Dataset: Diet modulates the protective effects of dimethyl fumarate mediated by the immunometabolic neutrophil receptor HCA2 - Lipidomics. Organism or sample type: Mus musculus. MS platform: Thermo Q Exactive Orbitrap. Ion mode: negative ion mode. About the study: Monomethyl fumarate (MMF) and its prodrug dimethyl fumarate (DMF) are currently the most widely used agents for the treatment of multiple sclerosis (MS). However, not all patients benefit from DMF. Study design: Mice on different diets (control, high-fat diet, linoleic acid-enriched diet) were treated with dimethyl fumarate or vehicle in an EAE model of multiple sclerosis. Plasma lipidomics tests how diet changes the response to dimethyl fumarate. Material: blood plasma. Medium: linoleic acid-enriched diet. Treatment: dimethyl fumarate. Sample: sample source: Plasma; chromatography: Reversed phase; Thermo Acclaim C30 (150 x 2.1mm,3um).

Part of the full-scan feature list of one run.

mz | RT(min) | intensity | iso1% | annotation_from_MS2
1419.909 | 5.03 | 1.2e6 | 78 |
669.267 | 5.08 | 1.1e6 | 39 |
915.601 | 5.22 | 5.0e6 | 64 |
961.607 | 5.22 | 1.5e6 | 60 |
913.586 | 5.22 | 1.1e6 | 67 |
467.321 | 5.28 | 1.6e6 | 30 |
508.357 | 5.28 | 1.4e6 | 30 |
673.394 | 5.66 | 1.1e6 | 37 | C36H58NaO10-
762.535 | 5.69 | 4.9e6 | 48 |
605.407 | 5.69 | 4.9e6 | 41 | C35H57O8-
691.504 | 5.73 | 7.9e6 | 40 | C36H72N2O8P-
631.483 | 5.73 | 5.5e6 | 46 | C34H68N2O6P-
1384.028 | 5.73 | 1.1e6 | - |
736.520 | 5.78 | 1.5e8 | 48 |
804.507 | 5.78 | 1.0e7 | 47 |
872.495 | 5.78 | 3.4e6 | 51 |
940.482 | 5.78 | 2.5e6 | 56 |
1008.470 | 5.78 | 1.9e6 | 57 |
1496.027 | 5.78 | 1.6e6 | 122 |
803.532 | 5.78 | 1.4e6 | - |
383.190 | 5.82 | 4.5e6 | 24 |
694.467 | 5.82 | 2.8e6 | 43 | PC 26:0, C34H68NO8P [M+HCOO]-
343.995 | 5.82 | 1.4e6 | - |
634.447 | 5.82 | 1.2e6 | 42 |
717.520 | 5.87 | 2.1e6 | - | SM 32:2;O2, C37H73N2O6P [M+HCOO]-
1343.752 | 5.87 | 1.7e6 | - |
560.437 | 6.10 | 2.6e6 | 35 |
604.463 | 6.28 | 2.6e6 | 34 |
750.537 | 6.34 | 2.3e6 | 49 |
704.533 | 6.38 | 2.3e6 | 35 | C38H75NO10 [M-H]-
555.463 | 6.44 | 1.2e6 | 33 |
616.462 | 6.47 | 1.2e6 | 39 |
574.452 | 6.50 | 1.9e7 | 37 |
618.478 | 6.69 | 3.6e6 | 38 |
830.499 | 6.81 | 1.4e6 | 53 | C46H74NO10P [M-H]-
923.497 | 6.87 | 1.3e6 | 52 |
719.535 | 6.92 | 2.3e7 | 41 | SM 32:1;O2, C37H75N2O6P [M+HCOO]-
659.513 | 6.92 | 1.1e7 | 41 |
787.522 | 6.92 | 3.0e6 | 47 | C39H77N2NaO10P-
822.530 | 6.92 | 2.8e6 | 46 | C44H76NO8P [M+HCOO]-
